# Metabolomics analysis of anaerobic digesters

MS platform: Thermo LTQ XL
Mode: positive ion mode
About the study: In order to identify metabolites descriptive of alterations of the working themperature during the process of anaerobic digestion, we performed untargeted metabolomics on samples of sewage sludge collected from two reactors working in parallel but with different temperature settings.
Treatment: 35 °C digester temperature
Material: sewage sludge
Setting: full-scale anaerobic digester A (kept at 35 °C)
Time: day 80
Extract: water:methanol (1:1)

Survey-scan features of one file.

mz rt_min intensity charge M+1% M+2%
165.113 4.61 1.3e4 - - -
60.044 4.64 3.9e5 - - -
144.982 4.64 2.3e5 - - -
179.972 4.64 1.9e4 - - -
199.180 4.64 9.0e3 - - -
59.060 4.66 3.3e5 - - -
162.946 4.67 1.9e4 - - -
274.267 4.69 1.4e4 - - -
104.992 4.69 7.6e3 - - -
88.075 4.70 3.2e5 - - -
69.044 4.70 1.6e5 - - -
181.027 4.72 1.3e4 - - -
142.016 4.75 5.6e4 - - -
177.032 4.75 3.4e4 - - -
274.267 4.75 1.2e4 - - -
272.258 4.75 7.7e3 - - -
141.032 4.80 9.1e3 - - -
397.294 4.83 8.6e3 - - -
81.044 4.84 8.2e3 - - -
350.326 4.84 7.6e3 - - -
112.895 4.86 1.0e4 - - -
164.110 4.89 2.2e5 - - -
152.959 4.89 1.7e4 - - -
59.060 4.90 3.1e5 - - -
516.246 4.90 1.6e4 - - -
333.263 4.90 9.0e3 - - -
64.016 4.90 7.6e3 - - -
286.107 4.92 1.4e4 - - -
151.096 4.93 1.4e4 - - -
59.060 4.95 3.5e5 - - -
515.243 4.95 3.4e4 - - -
182.948 4.97 1.6e4 - - -
372.347 4.97 1.3e4 - - -
286.274 4.97 8.7e3 - - -
122.096 4.97 8.5e3 - - -
112.050 4.98 2.7e5 - - -
350.290 4.98 1.2e4 - - -
269.080 5.00 5.4e4 - - -
112.050 5.03 3.8e5 - - -
286.106 5.03 1.3e4 - - -
547.402 5.03 8.3e3 - - -
120.966 5.04 9.2e3 - - -
144.982 5.06 3.4e5 - - -
81.044 5.06 1.1e4 - - -
96.922 5.06 1.0e4 - - -
228.196 5.06 8.3e3 - - -
164.110 5.07 3.0e5 1 4 -
386.238 5.07 2.4e4 1 26 -
404.249 5.10 1.5e4 - - -
60.044 5.12 3.3e5 - - -
145.985 5.12 1.1e4 - - -
103.955 5.13 1.2e4 - - -
496.420 5.13 7.8e3 - - -
59.060 5.15 3.4e5 - - -
168.933 5.15 1.0e4 - - -
88.075 5.16 2.7e5 - - -
118.086 5.16 2.3e4 - - -
199.180 5.16 7.9e3 - - -
206.024 5.18 1.1e4 - - -
60.044 5.20 3.8e5 - - -
144.982 5.20 3.7e5 - - -
258.243 5.20 2.7e4 - - -
590.425 5.20 1.3e4 1 34 -
105.042 5.20 1.1e4 - - -
512.416 5.20 8.1e3 - - -
302.305 5.23 2.2e4 - - -
288.117 5.23 1.3e4 - - -
112.048 5.23 1.3e4 - - -
260.934 5.23 1.2e4 - - -
325.072 5.23 9.5e3 - - -
307.036 5.23 9.3e3 - - -
164.110 5.24 3.8e5 1 4 -
59.060 5.24 3.7e5 - - -
74.096 5.24 4.0e4 - - -
274.267 5.24 2.0e4 - - -
251.069 5.24 1.2e4 - - -
184.928 5.24 8.5e3 - - -
523.302 5.24 8.4e3 - - -
113.054 5.26 3.8e4 - - -
370.295 5.26 3.2e4 1 24 -
274.279 5.26 2.9e4 - - -
105.042 5.26 1.6e4 - - -
79.991 5.26 1.3e4 - - -
378.321 5.26 1.2e4 - - -
303.253 5.26 8.3e3 - - -
198.923 5.27 1.0e4 - - -
88.075 5.29 2.7e5 - - -
468.389 5.29 8.9e3 - - -
60.044 5.30 3.3e5 - - -
432.280 5.30 3.7e4 1 28 -
414.321 5.30 3.2e4 - - -
152.056 5.32 2.4e5 - - -
408.332 5.32 9.4e3 - - -
207.159 5.32 8.3e3 - - -
69.044 5.33 1.5e5 1 4 -
59.060 5.35 3.8e5 - - -
60.044 5.35 3.1e5 - - -
163.017 5.35 1.0e4 - - -
415.325 5.35 9.4e3 - - -
152.056 5.36 3.5e5 - - -
81.988 5.36 5.3e4 - - -
229.101 5.36 4.1e4 - - -
438.378 5.36 1.3e4 - - -
453.209 5.36 1.1e4 - - -
105.953 5.36 8.3e3 - - -
164.110 5.39 3.7e5 1 4 -
307.036 5.39 9.0e3 - - -
113.047 5.41 9.7e3 - - -
146.980 5.42 1.2e5 - - -
233.915 5.42 2.1e4 - - -
181.028 5.44 1.6e4 - - -
168.933 5.45 1.3e4 - - -
228.092 5.45 8.0e3 - - -
274.280 5.47 4.5e4 1 17 -
111.066 5.47 3.6e4 - - -
152.059 5.47 7.7e3 - - -
274.267 5.48 2.9e4 1 31 -
83.060 5.50 2.5e4 - - -
526.430 5.50 1.2e4 - - -
326.068 5.50 8.5e3 - - -
141.065 5.50 8.2e3 - - -
163.017 5.51 1.0e4 - - -
468.390 5.53 8.8e3 - - -
101.071 5.54 1.0e5 - - -
339.141 5.54 2.0e4 - - -
371.052 5.54 1.5e4 - - -
274.287 5.54 1.3e4 - - -
389.062 5.54 9.1e3 - - -
235.913 5.56 2.3e4 - - -
364.306 5.57 2.4e4 - - -
268.097 5.57 1.6e4 - - -
286.107 5.57 1.6e4 - - -
331.046 5.57 1.2e4 - - -
408.333 5.57 8.0e3 - - -
287.117 5.59 9.8e4 - - -
69.044 5.60 1.6e5 - - -
274.268 5.60 4.9e4 1 22 -
228.102 5.60 1.7e4 - - -
228.093 5.60 1.2e4 - - -
113.071 5.60 1.1e4 - - -
228.103 5.60 1.1e4 - - -
103.955 5.60 1.0e4 - - -
60.044 5.62 3.0e5 - - -
274.281 5.62 4.0e4 - - -
286.121 5.62 1.4e4 - - -
274.260 5.62 1.4e4 - - -
503.376 5.62 1.3e4 - - -
325.072 5.62 1.1e4 - - -
404.249 5.62 9.6e3 - - -
272.258 5.62 7.9e3 - - -
229.101 5.64 6.4e4 1 6 -
274.280 5.64 4.7e4 - - -
83.060 5.64 2.6e4 - - -
79.990 5.64 2.0e4 - - -
181.028 5.64 1.9e4 - - -
326.067 5.64 1.2e4 - - -
207.159 5.64 9.1e3 - - -
82.052 5.64 8.4e3 - - -
65.019 5.65 1.1e4 - - -
200.023 5.65 1.0e4 - - -
149.022 5.65 8.1e3 - - -
144.982 5.67 3.0e5 - - -
513.203 5.67 3.6e4 1 20 -
274.283 5.67 2.1e4 - - -
553.210 5.67 1.8e4 - - -
165.113 5.68 2.1e4 - - -
113.047 5.68 1.5e4 - - -
379.147 5.68 1.3e4 - - -
415.324 5.68 7.8e3 - - -
288.110 5.70 5.5e4 1 10 -
430.264 5.70 1.5e4 - - -
274.289 5.70 1.3e4 - - -
143.081 5.70 1.1e4 - - -
166.097 5.70 8.0e3 - - -
388.254 5.70 7.5e3 - - -
448.275 5.73 1.4e4 - - -
101.071 5.74 1.3e5 - - -
495.194 5.74 2.9e4 - - -
140.001 5.74 2.5e4 - - -
325.073 5.74 1.3e4 - - -
398.341 5.74 9.5e3 - - -
453.330 5.74 9.0e3 - - -
390.037 5.74 8.6e3 - - -
113.048 5.74 7.6e3 - - -
317.030 5.74 7.6e3 - - -
266.054 5.76 7.1e4 - - -
112.895 5.76 2.1e4 - - -
319.303 5.76 1.5e4 - - -
385.235 5.76 8.7e3 - - -
206.025 5.76 8.1e3 - - -
455.188 5.77 2.7e5 1 18 -
250.080 5.79 1.6e4 - - -
114.091 5.79 1.2e4 - - -
207.159 5.79 9.1e3 - - -
144.982 5.80 2.2e5 - - -
254.175 5.80 3.2e4 - - -
120.966 5.80 1.2e4 - - -
105.042 5.82 1.6e4 - - -
166.974 5.82 1.3e4 - - -
386.239 5.82 1.0e4 - - -
